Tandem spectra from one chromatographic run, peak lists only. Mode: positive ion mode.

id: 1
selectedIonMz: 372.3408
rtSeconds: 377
peak_mz: [283.261, 284.264, 285.261, 372.346]
i: [74.66, 16.64, 3.08, 100.00]

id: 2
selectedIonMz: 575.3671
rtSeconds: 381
peak_mz: [127.150, 133.085, 177.110, 221.140, 257.242, 327.207, 369.226, 495.390, 496.395, 572.412, 573.337, 573.400, 573.830, 575.376]
i: [2.30, 3.58, 2.28, 2.04, 2.91, 2.01, 1.73, 14.83, 3.95, 3.85, 6.43, 6.85, 2.82, 100.00]

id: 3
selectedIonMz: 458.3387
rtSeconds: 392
peak_mz: [89.057, 133.084, 165.088, 177.109, 209.115, 247.203, 248.211, 291.230, 315.177, 316.182, 335.251, 441.320, 442.325, 458.345]
i: [9.10, 18.40, 17.40, 6.07, 5.66, 7.45, 4.64, 10.25, 53.42, 9.17, 4.41, 100.00, 45.70, 51.07]

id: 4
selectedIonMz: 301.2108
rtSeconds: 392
peak_mz: [117.067, 131.084, 133.099, 134.102, 147.114, 159.115, 173.131, 174.133, 185.130, 213.160, 223.144, 255.209, 283.202, 301.214]
i: [6.85, 7.79, 26.83, 9.12, 5.28, 42.80, 33.33, 9.33, 10.69, 5.32, 5.22, 28.10, 4.91, 100.00]

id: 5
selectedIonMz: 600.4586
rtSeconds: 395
peak_mz: [133.085, 140.061, 177.115, 186.081, 188.102, 265.142, 265.242, 415.249, 416.259, 449.232, 483.364, 597.390, 598.382, 600.466]
i: [40.58, 15.62, 22.39, 14.82, 35.74, 14.65, 14.65, 40.43, 18.52, 36.72, 17.24, 95.31, 20.94, 100.00]

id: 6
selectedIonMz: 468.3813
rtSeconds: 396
peak_mz: [133.083, 177.108, 185.153, 195.118, 235.134, 239.149, 244.233, 259.222, 283.118, 283.172, 284.176, 439.280, 451.360, 466.350]
i: [37.48, 13.54, 12.85, 7.14, 5.78, 7.82, 7.68, 6.05, 8.84, 100.00, 9.80, 6.12, 19.73, 6.94]

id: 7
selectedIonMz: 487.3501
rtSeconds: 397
peak_mz: [117.087, 121.062, 133.084, 163.079, 177.105, 180.082, 198.066, 261.115, 359.191, 367.245, 436.764, 485.344, 485.381, 487.357]
i: [4.19, 5.41, 4.62, 2.76, 3.68, 3.02, 2.91, 3.02, 3.70, 3.08, 2.76, 5.07, 2.62, 100.00]

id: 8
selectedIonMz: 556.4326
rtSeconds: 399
peak_mz: [89.058, 133.084, 147.096, 169.199, 177.110, 221.136, 301.290, 371.227, 539.413, 540.424, 541.412, 554.362, 554.439, 556.439]
i: [5.34, 15.30, 1.97, 3.10, 9.66, 3.62, 1.84, 5.69, 41.09, 11.21, 2.50, 1.78, 1.74, 100.00]

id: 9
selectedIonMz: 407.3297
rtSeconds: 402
peak_mz: [85.099, 89.058, 117.088, 133.083, 169.193, 177.109, 195.122, 213.218, 239.149, 240.148, 257.245, 301.272, 363.308, 407.332]
i: [6.46, 15.52, 4.29, 34.81, 4.13, 15.12, 6.37, 5.81, 24.45, 4.24, 5.79, 6.23, 10.64, 100.00]

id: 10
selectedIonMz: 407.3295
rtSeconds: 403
peak_mz: [89.057, 127.110, 127.148, 133.086, 177.110, 215.037, 228.121, 239.148, 240.162, 282.283, 363.306, 364.310, 371.258, 375.222]
i: [26.69, 18.93, 21.36, 100.00, 34.22, 20.87, 30.33, 74.76, 27.17, 21.12, 93.94, 24.76, 19.41, 20.62]

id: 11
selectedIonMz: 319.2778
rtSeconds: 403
peak_mz: [89.056, 95.082, 99.115, 107.068, 127.143, 133.085, 141.172, 151.094, 232.922, 257.243, 258.243, 297.180, 301.214, 317.253]
i: [34.18, 8.15, 9.42, 10.39, 7.86, 50.68, 11.46, 100.00, 6.70, 30.79, 6.41, 9.32, 12.43, 8.54]

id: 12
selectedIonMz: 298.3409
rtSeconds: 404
peak_mz: [109.105, 122.091, 133.099, 219.211, 239.200, 245.218, 264.262, 281.244, 295.711, 298.345]
i: [0.92, 0.83, 1.37, 0.71, 0.79, 1.00, 0.91, 1.63, 0.61, 100.00]

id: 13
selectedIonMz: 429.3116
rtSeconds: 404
peak_mz: [188.140, 243.135, 243.167, 252.135, 271.150, 311.291, 312.295, 353.176, 387.946, 395.296, 411.337, 414.318, 427.359, 429.317]
i: [3.31, 3.68, 3.98, 2.97, 5.50, 65.33, 15.49, 2.79, 3.08, 5.05, 3.60, 2.86, 2.82, 100.00]

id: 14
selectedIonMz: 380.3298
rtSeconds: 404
peak_mz: [89.058, 131.936, 134.085, 169.191, 175.143, 195.127, 209.147, 237.146, 297.240, 324.245, 362.238, 363.309, 364.316, 380.330]
i: [14.21, 6.43, 6.28, 9.65, 7.63, 7.10, 5.01, 5.61, 9.50, 7.70, 5.39, 100.00, 6.88, 14.81]

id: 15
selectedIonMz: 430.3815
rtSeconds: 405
peak_mz: [311.292, 312.295, 430.388]
i: [100.00, 21.01, 89.21]

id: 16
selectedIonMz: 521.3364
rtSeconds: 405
peak_mz: [133.086, 171.055, 188.101, 193.046, 236.124, 251.139, 253.155, 353.148, 423.345, 443.332, 505.309, 505.367, 519.337, 521.342]
i: [5.46, 3.79, 3.09, 4.66, 3.23, 2.96, 2.46, 3.19, 2.56, 6.12, 2.66, 3.03, 13.13, 100.00]

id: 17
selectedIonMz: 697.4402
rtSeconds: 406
peak_mz: [184.041, 229.211, 269.059, 309.187, 334.107, 391.188, 392.194, 511.898, 608.357, 652.496, 656.662, 695.436, 695.567, 697.450]
i: [2.55, 2.71, 3.25, 3.14, 2.60, 4.51, 3.09, 2.23, 3.52, 2.31, 3.03, 3.22, 3.00, 100.00]

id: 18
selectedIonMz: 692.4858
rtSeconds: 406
peak_mz: [133.086, 133.108, 166.079, 203.903, 206.130, 261.221, 323.149, 373.273, 553.751, 601.014, 675.461, 689.380, 689.429, 692.492]
i: [22.75, 11.50, 12.25, 10.88, 13.12, 26.76, 11.25, 12.88, 12.25, 11.00, 25.63, 15.00, 21.00, 100.00]

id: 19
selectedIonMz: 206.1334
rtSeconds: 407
peak_mz: [116.964, 188.127, 189.129, 206.136]
i: [12.21, 16.19, 12.08, 100.00]

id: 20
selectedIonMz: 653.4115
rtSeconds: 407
peak_mz: [89.060, 133.083, 177.108, 205.153, 210.099, 261.220, 333.263, 339.269, 414.267, 575.413, 650.462, 650.941, 651.399, 653.421]
i: [4.79, 5.23, 4.63, 4.71, 4.55, 3.79, 4.03, 4.63, 3.91, 5.11, 3.96, 4.23, 8.91, 100.00]

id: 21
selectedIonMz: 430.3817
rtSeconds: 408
peak_mz: [89.057, 133.082, 151.099, 177.110, 276.160, 293.196, 311.292, 312.296, 329.188, 340.213, 415.738, 428.267, 428.373, 430.386]
i: [11.54, 13.23, 4.99, 21.22, 4.89, 7.24, 100.00, 35.69, 13.93, 6.79, 6.44, 7.94, 6.29, 91.16]

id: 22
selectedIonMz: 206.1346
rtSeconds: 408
peak_mz: [76.073, 170.115, 177.071, 188.123, 206.136]
i: [11.24, 10.98, 12.79, 22.61, 100.00]

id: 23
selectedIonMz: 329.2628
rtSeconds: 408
peak_mz: [101.092, 123.099, 124.118, 135.115, 169.065, 219.127, 219.207, 237.216, 237.254, 238.220, 255.231, 285.157, 301.259, 311.258]
i: [12.36, 12.73, 16.02, 15.76, 13.11, 12.10, 32.03, 100.00, 12.10, 12.61, 21.19, 16.77, 12.23, 25.22]

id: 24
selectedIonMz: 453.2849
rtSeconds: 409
peak_mz: [123.113, 133.083, 161.124, 196.168, 221.158, 239.141, 276.161, 281.126, 315.176, 351.197, 409.791, 419.326, 437.308, 451.273]
i: [44.66, 33.98, 31.62, 38.35, 45.06, 42.68, 33.19, 40.33, 100.00, 53.76, 39.93, 40.70, 35.56, 45.84]

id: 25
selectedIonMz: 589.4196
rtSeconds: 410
peak_mz: [101.060, 191.121, 223.143, 233.130, 307.115, 387.249, 396.394, 509.411, 551.776, 575.263, 586.987, 587.384, 587.419, 589.428]
i: [2.30, 2.67, 2.12, 1.99, 1.91, 2.46, 2.33, 2.38, 2.28, 2.04, 2.59, 7.20, 3.70, 100.00]

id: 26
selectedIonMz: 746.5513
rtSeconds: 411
peak_mz: [89.057, 133.084, 134.085, 175.096, 177.111, 221.134, 263.148, 327.202, 474.811, 547.330, 548.338, 663.475, 729.537, 744.547]
i: [34.95, 100.00, 20.93, 42.38, 82.85, 20.41, 41.68, 23.70, 20.41, 74.02, 21.80, 33.55, 35.63, 29.07]

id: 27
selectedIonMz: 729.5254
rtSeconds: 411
peak_mz: [117.089, 147.099, 177.110, 219.157, 249.173, 265.163, 303.203, 312.361, 503.301, 547.284, 547.334, 548.338, 726.435, 727.475]
i: [14.81, 17.75, 23.39, 13.16, 15.04, 15.04, 16.10, 11.99, 17.15, 16.81, 100.00, 20.91, 16.81, 26.10]

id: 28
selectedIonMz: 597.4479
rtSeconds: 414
peak_mz: [89.059, 117.080, 133.084, 177.109, 221.135, 233.166, 371.229, 372.238, 397.234, 415.251, 416.248, 417.261, 594.350, 597.452]
i: [16.06, 4.17, 27.32, 6.17, 7.33, 4.17, 4.49, 5.09, 4.65, 100.00, 9.58, 5.65, 5.49, 7.41]

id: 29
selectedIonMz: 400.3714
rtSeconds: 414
peak_mz: [97.063, 121.066, 121.102, 188.147, 257.223, 297.177, 302.787, 303.299, 311.292, 312.293, 375.148, 400.375]
i: [5.38, 4.22, 5.03, 4.57, 4.22, 6.23, 5.28, 5.53, 100.00, 40.36, 5.33, 96.88]

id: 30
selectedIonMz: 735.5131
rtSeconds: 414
peak_mz: [143.066, 193.044, 228.116, 271.245, 295.085, 332.281, 337.128, 338.986, 534.128, 561.308, 654.204, 675.464, 731.558, 735.521]
i: [1.33, 2.40, 1.81, 1.15, 1.25, 1.04, 1.20, 1.13, 1.12, 1.56, 1.13, 1.04, 1.03, 100.00]

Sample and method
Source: Homo sapiens
Acquired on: maXis
Study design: Skin swab extracts from human subjects, including lesions, were analysed by LC-MS/MS for untargeted metabolomics. Swabs were arranged on two plates, with blanks, pooled QCs, saline and lotion controls.
Preparation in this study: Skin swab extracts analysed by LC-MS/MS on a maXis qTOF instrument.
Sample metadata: material: skin swab extract
Dataset: skin swabs
